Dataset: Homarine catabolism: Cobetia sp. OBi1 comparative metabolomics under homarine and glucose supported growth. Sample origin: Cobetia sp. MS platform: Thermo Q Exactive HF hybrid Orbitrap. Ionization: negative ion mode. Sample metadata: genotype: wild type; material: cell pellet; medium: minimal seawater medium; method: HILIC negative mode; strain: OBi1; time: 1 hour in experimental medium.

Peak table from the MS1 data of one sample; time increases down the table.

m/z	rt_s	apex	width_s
135.055	1258	1.2e5	86
132.019	1258	6.1e4	24
210.078	1258	5.0e4	24
229.084	1258	4.6e4	14
93.020	1258	4.5e4	10
207.088	1258	4.3e4	38
61.008	1258	4.3e4	25
169.051	1258	4.1e4	10
190.062	1258	4.0e4	35
215.094	1258	3.9e4	17
108.032	1258	3.8e4	30
244.084	1258	3.7e4	16
237.089	1258	3.6e4	7
136.014	1258	3.6e4	13
143.045	1258	3.6e4	28
218.105	1258	3.5e4	7
246.100	1258	3.4e4	21
167.046	1258	3.4e4	30
199.073	1258	3.4e4	25
241.085	1258	3.3e4	33
255.100	1258	3.2e4	15
151.070	1258	3.1e4	12
154.025	1258	3.0e4	20
176.046	1259	5.6e4	16
102.019	1261	4.7e4	84
164.057	1261	4.4e4	24
125.071	1261	4.3e4	21
156.041	1261	4.0e4	50
181.958	1261	3.1e4	24
178.073	1261	3.0e4	24
111.019	1262	2.4e5	123
65.997	1262	2.3e5	13
76.003	1262	2.2e5	13
152.046	1262	1.5e5	68
67.029	1262	1.5e5	65
120.019	1262	1.2e5	48
94.004	1262	9.0e4	13
110.024	1262	8.7e4	53
147.030	1262	6.9e4	10
142.040	1262	6.1e4	20
117.020	1262	6.1e4	12
79.029	1262	5.8e4	13
149.035	1262	5.7e4	15
112.003	1262	5.4e4	81
164.065	1262	4.6e4	13
123.030	1262	4.3e4	23
206.068	1262	4.2e4	14
153.066	1262	3.3e4	13
181.073	1262	3.2e4	16
132.039	1262	3.2e4	25
211.063	1262	3.1e4	20
115.050	1263	4.2e4	15
171.019	1263	3.3e4	17
140.993	1264	4.3e4	17
80.024	1265	4.5e4	12
249.970	1265	3.1e4	20
100.998	1265	3.0e4	11
88.003	1266	2.2e5	122
61.036	1266	4.7e4	19
96.976	1268	2.5e5	11
212.133	1268	4.5e4	65
143.035	1270	3.5e4	43
320.896	1271	3.1e4	16
151.039	1271	3.1e4	7
183.004	1272	3.2e4	52
276.932	1272	3.0e4	8
92.049	1273	1.8e5	60
138.019	1274	1.3e5	68
61.017	1274	1.1e5	18
185.010	1274	3.3e4	17
143.107	1275	1.0e5	55
61.004	1276	4.0e4	25
91.003	1277	3.7e4	48
96.987	1277	3.5e4	36
238.949	1278	3.3e4	14
181.958	1280	3.2e4	13
96.976	1281	2.7e5	10
61.998	1281	7.2e4	6
129.018	1282	3.3e4	38
157.909	1283	3.2e4	23
61.001	1284	2.2e5	17
115.039	1285	1.1e5	90
195.906	1286	3.0e4	7
96.976	1287	2.7e5	6
140.046	1287	1.6e5	29
94.029	1287	1.5e5	48
138.030	1287	1.1e5	48
115.014	1287	7.4e4	51
93.020	1287	7.3e4	6
153.030	1287	7.1e4	35
116.034	1287	6.6e4	40
95.060	1287	4.3e4	25
96.044	1287	3.8e4	22
220.084	1287	3.6e4	16
187.098	1287	3.3e4	10
118.951	1287	3.2e4	38
129.030	1288	1.0e5	120
98.966	1288	1.0e5	72
99.055	1288	3.8e4	17
181.073	1288	3.2e4	18
